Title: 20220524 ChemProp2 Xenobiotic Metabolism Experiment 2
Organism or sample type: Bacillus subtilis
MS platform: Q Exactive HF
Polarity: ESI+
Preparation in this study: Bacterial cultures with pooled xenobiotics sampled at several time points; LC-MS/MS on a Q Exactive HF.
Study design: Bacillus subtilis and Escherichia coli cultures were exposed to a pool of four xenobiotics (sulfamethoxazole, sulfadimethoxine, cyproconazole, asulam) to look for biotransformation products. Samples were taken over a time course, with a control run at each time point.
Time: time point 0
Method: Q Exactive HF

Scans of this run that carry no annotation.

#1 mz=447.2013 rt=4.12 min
[74.0969,27],[91.0576,8],[127.0565,5],[149.0596,100],[224.8857,11],[265.7349,5],[337.8605,5]

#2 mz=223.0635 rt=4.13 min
[73.0475,47],[75.0443,44],[81.0701,47],[91.0573,59],[107.0853,66],[109.1021,48],[119.0856,39],[123.0803,78],[176.9809,47],[219.8964,43],[223.0625,100]

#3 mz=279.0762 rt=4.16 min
[133.0649,12],[204.0434,7],[205.0757,45],[222.7824,4],[222.8068,4],[233.0707,51],[251.0812,100],[279.0740,66]

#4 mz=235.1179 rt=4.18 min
[151.0241,12],[153.0032,10],[155.0189,48],[156.9980,14],[169.0345,86],[171.0137,100],[172.9931,10],[179.0556,9],[181.0342,5],[183.0501,28],[185.0294,6],[197.0658,84],[199.0451,50],[207.0869,6],[211.0811,5],[220.0310,5],[225.0970,80],[227.0763,31]

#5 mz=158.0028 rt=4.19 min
[78.9974,8],[97.0079,35],[106.9921,21],[125.0025,100],[148.0183,5]

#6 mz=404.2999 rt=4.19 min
[57.0704,10],[74.0969,100],[186.0211,4],[194.1869,4],[204.7927,4],[267.8480,4],[320.2911,5]

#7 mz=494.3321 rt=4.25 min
[57.0704,11],[66.9930,5],[69.0141,4],[74.0969,100],[188.8764,5],[401.3459,5]

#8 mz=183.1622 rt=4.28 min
[57.0705,13],[67.0543,5],[72.9375,13],[74.0969,100],[98.9845,9],[102.9481,9],[105.0336,6],[113.9639,50],[123.1170,6],[124.0474,6],[125.0951,5],[131.9739,29],[132.9582,12],[137.0787,9],[141.9586,4],[155.9743,33],[159.9689,11],[177.9562,12]

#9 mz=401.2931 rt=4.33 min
[74.0969,100],[106.1008,5],[127.0105,5],[169.1031,5],[183.1624,10],[219.8763,20],[219.9044,16],[349.6715,6]

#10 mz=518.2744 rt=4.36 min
[57.0706,10],[74.0970,100],[119.0857,4],[303.3275,4]

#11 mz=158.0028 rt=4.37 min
[57.0705,5],[72.0813,5],[78.9976,8],[97.0079,35],[102.0916,14],[106.9921,23],[125.0025,100],[148.0182,4]

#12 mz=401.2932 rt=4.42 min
[74.0970,100],[170.8754,5],[183.1624,9],[251.0452,5],[303.3318,12],[384.1922,6]

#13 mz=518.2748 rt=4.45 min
[57.0704,12],[74.0969,100],[221.9429,10]

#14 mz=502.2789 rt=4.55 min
[57.0704,10],[74.0969,100],[119.0856,5],[303.3192,5]

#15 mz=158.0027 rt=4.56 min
[72.0813,5],[78.9975,8],[97.0079,37],[106.9921,21],[125.0025,100],[148.0183,4]

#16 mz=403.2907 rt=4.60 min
[74.0969,100],[123.8664,6],[183.1623,9],[185.1584,6],[218.0762,45],[218.1035,27],[303.3212,13]

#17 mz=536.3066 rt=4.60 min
[57.0705,11],[74.0969,100],[219.0967,10],[219.1243,11]

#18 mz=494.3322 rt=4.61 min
[57.0707,11],[74.0970,100],[324.9689,6],[357.8908,5]

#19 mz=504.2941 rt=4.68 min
[57.0705,10],[61.0514,4],[74.0970,100],[135.0800,5]

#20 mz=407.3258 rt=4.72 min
[54.0456,5],[58.0657,10],[74.0968,10],[149.0956,6],[158.1922,5],[171.2014,5],[208.1328,7],[224.2007,36],[224.8861,12],[407.3265,100]

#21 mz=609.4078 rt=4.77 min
[215.0888,5],[218.7614,10],[218.7881,7],[303.3397,3],[344.6904,2],[354.1878,18],[410.2868,35],[480.2926,8],[576.3880,7],[577.3812,7],[609.4074,100]

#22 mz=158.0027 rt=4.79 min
[72.0814,5],[78.9975,8],[97.0079,40],[106.9922,23],[113.0597,4],[125.0025,100]

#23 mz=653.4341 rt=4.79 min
[91.0577,3],[172.8364,3],[214.8668,2],[219.7560,12],[219.7838,6],[259.1165,5],[350.6821,2],[398.2147,14],[454.3133,31],[524.3175,7],[620.4108,7],[621.4091,6],[653.4339,100]

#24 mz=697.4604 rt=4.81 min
[72.9676,3],[166.1629,3],[220.1693,18],[303.1413,8],[353.0330,3],[368.3618,3],[442.2426,12],[498.3388,40],[568.3439,7],[664.4357,6],[665.4355,11],[697.4597,100]

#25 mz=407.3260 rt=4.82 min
[58.0659,13],[74.0972,10],[138.1095,4],[156.1403,4],[168.1019,6],[208.1329,10],[224.2001,34],[303.3319,11],[328.2387,5],[393.1798,5],[407.3260,100]

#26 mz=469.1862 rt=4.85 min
[66.0476,7],[115.8531,6],[125.9700,6],[143.1788,7],[151.9390,6],[224.8788,14],[224.9003,13],[355.0339,8],[405.2834,7],[469.1818,100]

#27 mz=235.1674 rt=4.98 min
[57.0705,38],[133.0648,12],[179.1061,35],[235.1682,100]

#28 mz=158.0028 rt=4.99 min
[72.0814,5],[78.9976,8],[97.0079,37],[106.9922,25],[113.0598,5],[125.0026,100],[148.0184,4]

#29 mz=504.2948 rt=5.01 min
[57.0705,11],[74.0969,100],[133.0647,18]

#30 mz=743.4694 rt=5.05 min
[70.0657,100],[74.0966,5],[217.1328,4],[224.8325,10],[295.1653,15],[376.2184,5],[473.2736,16]

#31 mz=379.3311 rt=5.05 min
[58.0657,10],[86.0902,5],[180.1735,6],[196.2057,28],[219.1732,5],[224.8901,12],[379.3321,100]

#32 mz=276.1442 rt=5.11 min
[151.0241,4],[153.0034,5],[155.0188,25],[156.9981,7],[169.0345,40],[171.0137,50],[172.9931,5],[179.0551,5],[183.0502,21],[185.0291,4],[197.0658,62],[199.0450,42],[207.0863,6],[211.0813,6],[225.0969,100],[227.0763,35],[235.1176,4],[253.1281,88]

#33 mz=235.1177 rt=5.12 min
[151.0239,12],[153.0033,11],[155.0188,49],[156.9982,14],[169.0345,87],[171.0137,100],[172.9929,11],[179.0552,9],[181.0345,6],[183.0501,30],[185.0295,7],[197.0657,91],[199.0450,51],[207.0864,7],[211.0815,5],[225.0969,83],[227.0762,32]

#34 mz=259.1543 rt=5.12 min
[151.0243,7],[153.0032,11],[155.0189,44],[156.9980,27],[165.0396,9],[169.0344,59],[171.0137,100],[172.9933,20],[179.0551,9],[181.0349,11],[183.0504,23],[197.0658,34],[199.0450,41],[207.0865,8],[218.7501,22],[225.0973,35],[227.0762,27],[253.1293,12]

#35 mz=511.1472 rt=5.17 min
[80.9482,12],[224.9015,17],[453.1880,100],[461.9171,7]

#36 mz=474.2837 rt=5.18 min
[57.0706,7],[74.0970,100],[119.0851,8],[180.1205,7],[216.9747,6],[230.9727,6],[272.9135,6],[287.1541,7],[303.3257,10],[330.1750,6],[337.2144,6],[422.8293,7]

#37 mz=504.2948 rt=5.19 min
[57.0705,11],[74.0969,100],[133.0647,15]

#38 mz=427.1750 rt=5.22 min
[95.0965,5],[127.0382,12],[133.0647,100],[137.9823,6],[224.8852,8],[224.9069,12],[303.3408,7],[417.1719,7]

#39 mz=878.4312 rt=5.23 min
[129.0545,5],[133.0647,100],[147.0644,4],[151.0751,6],[218.0216,10],[218.0489,9],[279.1215,11],[297.1335,11]

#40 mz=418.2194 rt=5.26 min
[119.0856,100],[120.0889,91],[121.0923,26]

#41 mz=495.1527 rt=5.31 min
[80.9483,8],[208.1795,6],[218.2015,46],[218.2282,16],[303.3233,11],[437.1921,100]

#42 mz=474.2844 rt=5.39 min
[57.0705,12],[74.0970,100],[118.0498,5],[133.0645,10],[218.8972,27]

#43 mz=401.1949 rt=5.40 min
[56.9152,4],[65.0599,4],[74.0969,25],[131.0543,4],[133.0649,100],[179.1958,4],[183.0311,4]

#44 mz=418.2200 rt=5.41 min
[57.0704,7],[74.0970,43],[83.0018,5],[119.0856,100],[120.0890,83],[121.0927,25],[122.0960,5],[133.0646,19],[140.9686,4],[303.3404,6]

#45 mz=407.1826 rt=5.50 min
[50.9765,6],[57.9185,5],[74.0969,8],[120.0808,11],[166.0854,13],[167.0893,7],[219.1047,53],[371.1859,7],[407.1818,100]

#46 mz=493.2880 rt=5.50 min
[133.0646,5],[151.0750,10],[200.1286,7],[218.0526,33],[242.1373,11],[264.1202,33],[278.2078,13],[303.3347,5],[446.2153,5],[446.2868,100],[448.2663,5],[493.2875,25]

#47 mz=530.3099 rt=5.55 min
[57.0704,11],[74.0969,100],[119.0857,24]

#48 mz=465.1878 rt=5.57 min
[83.0494,9],[187.8323,6],[213.8689,5],[218.0273,24],[218.0540,40],[220.2640,5],[254.2078,7],[336.2541,5],[465.1877,100]

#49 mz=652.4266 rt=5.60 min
[74.0968,17],[91.0576,8],[234.9574,6],[259.1126,8],[300.1416,11],[303.3171,11],[316.1349,9],[454.3137,27],[524.3174,27],[605.3823,7],[637.4017,100],[652.4252,91]

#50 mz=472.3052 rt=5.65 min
[57.0705,10],[74.0969,100],[119.0855,22]

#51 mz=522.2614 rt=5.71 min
[57.0704,10],[74.0970,100]

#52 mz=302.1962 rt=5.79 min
[151.0241,9],[155.0193,8],[169.0345,35],[171.0138,28],[183.0507,9],[195.0866,14],[197.0658,51],[199.0452,26],[207.0863,9],[209.1022,19],[223.1180,30],[225.0970,62],[227.0765,17],[237.1335,23],[251.1491,61],[253.1284,40],[261.1705,8],[279.1804,100]

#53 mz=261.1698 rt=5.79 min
[151.0241,21],[155.0189,24],[167.0553,19],[169.0346,87],[171.0138,64],[179.0553,12],[181.0709,13],[183.0502,18],[195.0866,30],[197.0658,100],[199.0451,48],[209.1022,24],[223.1178,49],[225.0970,89],[227.0762,27],[237.1335,23],[251.1490,69],[253.1283,38]

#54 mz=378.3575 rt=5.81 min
[57.0705,11],[74.0970,100]

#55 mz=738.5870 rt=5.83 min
[62.0606,9],[72.0449,36],[118.0499,100]

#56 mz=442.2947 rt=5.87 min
[57.0705,11],[74.0970,100],[119.0856,27]

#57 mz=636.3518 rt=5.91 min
[57.0705,12],[74.0970,100],[133.0648,40],[218.2435,15]

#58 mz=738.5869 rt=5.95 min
[62.0607,11],[72.0449,40],[118.0500,100],[219.7437,5]

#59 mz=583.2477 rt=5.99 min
[51.0208,4],[57.0704,9],[74.0969,99],[75.1002,11],[218.0489,46],[303.3200,7],[306.2169,6],[565.2336,5],[583.2485,100]

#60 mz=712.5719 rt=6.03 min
[62.0607,11],[72.0449,37],[118.0499,100]

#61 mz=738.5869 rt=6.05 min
[62.0606,10],[72.0449,39],[118.0499,100],[217.8954,6]

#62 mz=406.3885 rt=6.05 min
[57.0706,10],[74.0970,100],[219.1543,11]

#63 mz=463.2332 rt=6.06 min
[67.0127,5],[224.8342,6],[224.9360,14],[421.1842,17],[463.2320,100]

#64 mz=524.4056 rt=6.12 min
[57.0704,8],[74.0970,100],[87.0444,10],[160.0729,4],[303.3101,4],[303.3436,5]

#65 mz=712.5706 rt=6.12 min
[57.0705,16],[62.0606,7],[72.0449,29],[74.0969,100],[75.1002,19],[118.0499,78]

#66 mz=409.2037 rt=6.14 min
[74.0968,7],[95.0158,8],[96.9954,10],[133.0647,100],[149.0985,4],[173.0986,15],[199.1144,11],[218.8842,12],[218.9109,8],[241.1253,6]

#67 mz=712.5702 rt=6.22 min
[62.0606,11],[72.0449,39],[118.0499,100]

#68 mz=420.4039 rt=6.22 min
[57.0704,15],[74.0969,100],[218.0785,4],[218.1051,17],[252.0488,5]

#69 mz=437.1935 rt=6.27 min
[66.0260,5],[74.0969,13],[105.1124,5],[173.8961,5],[229.7745,5],[303.3237,14],[323.1581,5],[437.1924,100]

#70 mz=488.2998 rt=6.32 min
[57.0705,11],[74.0969,100],[119.0856,28],[135.0801,5],[218.1917,22],[303.3317,4]

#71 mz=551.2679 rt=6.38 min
[57.0705,6],[74.0969,37],[75.1002,12],[191.8077,3],[303.3300,6],[509.2224,16],[551.2676,100]

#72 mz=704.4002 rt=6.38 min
[57.0705,14],[74.0970,100],[119.0856,68],[303.3381,6]

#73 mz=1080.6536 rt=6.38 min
[224.9190,10],[286.1123,10],[289.1475,10],[304.1225,6],[365.2503,17],[369.1382,16],[453.2452,8],[460.3285,5],[498.2648,13],[698.4756,18],[716.4896,7],[729.4180,5],[738.4740,30],[844.3911,5],[903.7344,4],[1044.6294,5],[1062.6405,29],[1080.6537,100]

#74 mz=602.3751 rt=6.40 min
[54.9754,4],[57.0705,12],[74.0969,100],[89.9030,5],[233.2606,4],[303.3259,6],[431.8098,5]
